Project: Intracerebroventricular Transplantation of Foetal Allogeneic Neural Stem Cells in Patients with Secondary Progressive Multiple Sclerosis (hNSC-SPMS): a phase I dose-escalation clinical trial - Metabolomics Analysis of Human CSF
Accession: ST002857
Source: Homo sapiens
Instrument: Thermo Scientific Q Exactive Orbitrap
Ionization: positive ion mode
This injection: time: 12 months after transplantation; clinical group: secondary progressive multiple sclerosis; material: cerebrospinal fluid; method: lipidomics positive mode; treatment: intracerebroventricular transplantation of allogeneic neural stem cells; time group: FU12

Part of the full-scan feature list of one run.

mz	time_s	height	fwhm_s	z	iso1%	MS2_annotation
408.9600	20	7.8e6	12	1	9
299.0091	20	3.3e6	14	1	8
548.9219	20	2.9e6	12	1	12
260.9279	20	2.7e6	12	-	-
630.9248	20	2.2e6	7	1	14
326.9570	20	1.9e6	14	-	-
712.9278	20	1.5e6	6	1	19
355.0465	20	1.5e6	5	-	-
202.9434	20	1.5e6	15	-	-
284.9933	20	1.3e6	6	-	-
262.9252	20	1.1e6	12	-	-
794.9305	20	1.1e6	6	-	-
322.0362	20	1.0e6	5	-	-
219.0828	20	9.2e5	10	-	-
770.8861	20	9.1e5	6	-	-
531.0026	20	7.4e5	5	-	-
772.8833	20	7.3e5	6	-	-
328.9540	20	6.5e5	14	-	-
796.9279	20	6.4e5	6	-	-
470.9125	20	5.3e5	14	-	-
342.9051	20	5.1e5	9	-	-
295.0253	20	5.1e5	4	-	-
550.8358	20	5.1e5	11	-	-
545.0182	20	5.1e5	6	-	-
204.9405	20	5.0e5	9	-	-
468.8326	20	4.9e5	9	-	-
852.8895	20	4.9e5	7	-	-
854.8867	20	4.9e5	7	-	-
548.8385	20	4.9e5	12	-	-
463.0151	20	4.7e5	6	-	-
284.9466	20	4.7e5	10	-	-
437.0496	20	4.6e5	4	-	-
402.8607	20	4.6e5	12	-	-
176.0407	20	4.4e5	6	-	-
482.8929	20	4.4e5	12	-	-
158.0301	20	4.4e5	4	-	-
519.0531	20	4.1e5	5	-	-
404.0393	20	4.1e5	5	-	-
601.0557	20	3.7e5	5	-	-
328.8707	20	3.6e5	9	-	-
936.8896	20	3.5e5	6	-	-
448.9992	20	3.4e5	5	-	-
262.8992	20	3.4e5	12	-	-
389.0406	20	3.3e5	9	-	-
520.9739	20	3.3e5	12	-	-
552.9159	20	3.3e5	11	-	-
484.8900	20	3.2e5	12	-	-
564.8957	20	3.1e5	11	-	-
344.9022	20	3.1e5	14	-	-
910.8476	20	2.9e5	9	-	-
912.8455	20	2.9e5	10	-	-
268.9982	21	7.7e7	7	1	7
433.0044	21	2.4e7	7	1	11
515.0076	21	1.9e7	7	1	13
597.0103	21	8.5e6	7	1	17
490.9632	21	8.5e6	7	1	11
226.9878	21	5.8e6	9	1	5
572.9662	21	5.1e6	6	1	13
679.0132	21	4.7e6	6	1	20
654.9690	21	3.4e6	6	1	15
761.0161	21	2.6e6	6	1	22
736.9719	21	2.1e6	5	-	-
313.0244	21	1.7e6	7	-	-
843.0191	21	1.4e6	6	1	28
818.9748	21	1.3e6	5	-	-
390.9937	21	1.2e6	7	-	-
490.8800	21	1.1e6	7	-	-
572.8828	21	9.4e5	7	-	-
366.9497	21	9.1e5	7	-	-
240.0331	21	8.4e5	5	-	-
424.9082	21	8.0e5	7	-	-
506.9373	21	7.6e5	7	-	-
654.8856	21	7.3e5	6	-	-
738.9694	21	7.0e5	5	-	-
424.9336	21	6.8e5	7	-	-
900.9778	21	6.8e5	4	-	-
308.9908	21	6.4e5	7	-	-
876.9334	21	6.3e5	9	-	-
925.0218	21	6.3e5	5	-	-
492.8768	21	6.3e5	7	-	-
736.8885	21	6.1e5	6	-	-
574.8801	21	6.0e5	10	-	-
842.9359	21	5.9e5	5	-	-
656.8834	21	5.1e5	6	-	-
630.8411	21	4.9e5	6	-	-
326.8737	21	4.7e5	10	-	-
426.9052	21	4.7e5	7	-	-
818.8923	21	4.7e5	5	-	-
820.9736	21	4.6e5	5	-	-
588.9398	21	4.5e5	6	-	-
632.8387	21	4.3e5	7	-	-
1007.0254	21	4.0e5	5	-	-
410.8737	21	3.8e5	12	-	-
878.9313	21	3.7e5	5	-	-
508.9346	21	3.7e5	5	-	-
714.8421	21	3.7e5	5	-	-
738.8866	21	3.6e5	5	-	-
712.8441	21	3.6e5	5	-	-
534.9895	21	3.6e5	5	-	-
613.0059	21	3.6e5	5	-	-
900.8955	21	3.5e5	4	-	-
796.8460	21	3.4e5	5	-	-
982.9805	21	3.3e5	4	-	-
794.8475	21	3.2e5	5	-	-
924.9403	21	3.2e5	5	-	-
820.8903	21	3.1e5	4	-	-
633.1496	21	3.1e5	21	1	53
450.9493	21	3.0e5	7	-	-
186.9953	23	2.7e7	10	1	4
292.9594	23	9.0e6	7	1	5
351.0013	23	8.1e6	7	1	9
284.9722	23	4.6e6	9	1	7
456.9654	23	3.4e6	6	1	10
538.9686	23	3.2e6	6	1	11
374.9624	23	2.7e6	6	1	7
620.9715	23	2.0e6	6	1	16
448.9782	23	1.7e6	7	1	10
596.9275	23	1.6e6	6	1	13
202.9692	23	1.4e6	9	-	-
530.9814	23	1.3e6	7	1	16
702.9742	23	1.3e6	6	1	19
350.9181	23	1.2e6	7	-	-
678.9305	23	1.1e6	6	-	-
559.0337	23	1.0e6	9	-	-
760.9333	23	8.6e5	5	-	-
448.9532	23	8.5e5	7	-	-
366.9752	23	8.3e5	9	-	-
477.0307	23	8.3e5	9	-	-
784.9769	23	7.9e5	7	-	-
516.9213	23	6.9e5	6	-	-
472.9970	23	6.4e5	7	-	-
641.0365	23	6.1e5	7	-	-
144.9848	23	5.9e5	10	-	-
612.9839	23	5.8e5	6	-	-
270.9120	23	4.8e5	9	-	-
866.9802	23	4.7e5	6	-	-
146.0188	23	4.5e5	11	-	-
352.9149	23	4.1e5	7	-	-
242.9618	23	4.1e5	9	-	-
434.9177	23	4.0e5	6	-	-
680.9277	23	4.0e5	5	-	-
723.0393	23	3.9e5	7	-	-
390.9103	23	3.8e5	6	-	-
472.9137	23	3.5e5	6	-	-
620.8879	23	3.0e5	5	-	-
128.9535	24	2.5e6	9	-	-
339.0540	24	1.5e6	7	-	-
250.9489	24	8.5e5	7	-	-
308.9333	24	6.7e5	7	-	-
332.9518	24	5.7e5	7	-	-
144.9273	24	5.5e5	7	-	-
414.9548	24	5.4e5	6	-	-
316.9204	24	4.6e5	6	-	-
496.9578	24	4.5e5	5	-	-
398.9236	24	3.8e5	5	-	-
308.9076	24	3.5e5	6	-	-
562.9298	24	3.5e5	5	-	-
480.9269	24	3.4e5	5	-	-
644.9325	24	2.9e5	6	-	-
263.0560	25	5.2e6	5	-	-
559.1312	25	9.0e5	24	1	47
285.0378	25	8.0e5	5	-	-
264.0547	25	6.8e5	4	-	-
265.0530	25	5.1e5	4	-	-
265.0352	25	3.9e5	6	-	-
575.1049	25	3.1e5	22	-	-
191.0766	25	3.0e5	15	-	-
247.0038	28	1.0e6	46	-	-
453.1669	29	2.4e7	6	1	27
437.1930	29	1.8e7	6	1	26
415.2110	29	1.4e7	6	1	27
867.3703	29	2.8e6	4	1	54
432.2378	29	2.2e6	5	1	26
851.3964	29	1.3e6	4	1	51
329.0067	29	1.2e6	38	1	18
281.1381	29	4.6e5	5	1	13	C15H21O5+
262.9816	29	3.6e5	47	-	-
473.2642	30	2.0e7	8	1	29
493.0128	30	5.2e5	27	-	-
411.0098	34	5.4e5	32	1	21
344.9843	37	6.3e5	41	-	-
413.0728	38	5.8e5	6	1	29
429.0468	39	3.0e5	8	1	32
263.0560	40	3.3e6	8	-	-
285.0379	40	5.3e5	8	-	-
264.0555	40	4.1e5	8	-	-
265.0529	40	3.5e5	8	-	-
323.0646	40	3.2e5	6	1	26
223.0635	45	2.2e7	6	1	1
337.0745	45	1.9e7	6	1	24
297.0822	45	8.6e6	6	-	-
299.0615	45	5.5e6	6	-	-
225.0427	45	4.8e6	6	1	3
224.0625	45	2.7e6	6	1	9
353.0485	45	2.6e6	6	1	21
315.0926	45	2.2e6	6	-	-
341.1083	45	2.0e6	6	1	22
281.0507	45	2.0e6	6	-	-
283.1209	45	1.9e6	6	-	-
227.0219	45	1.8e6	6	-	-
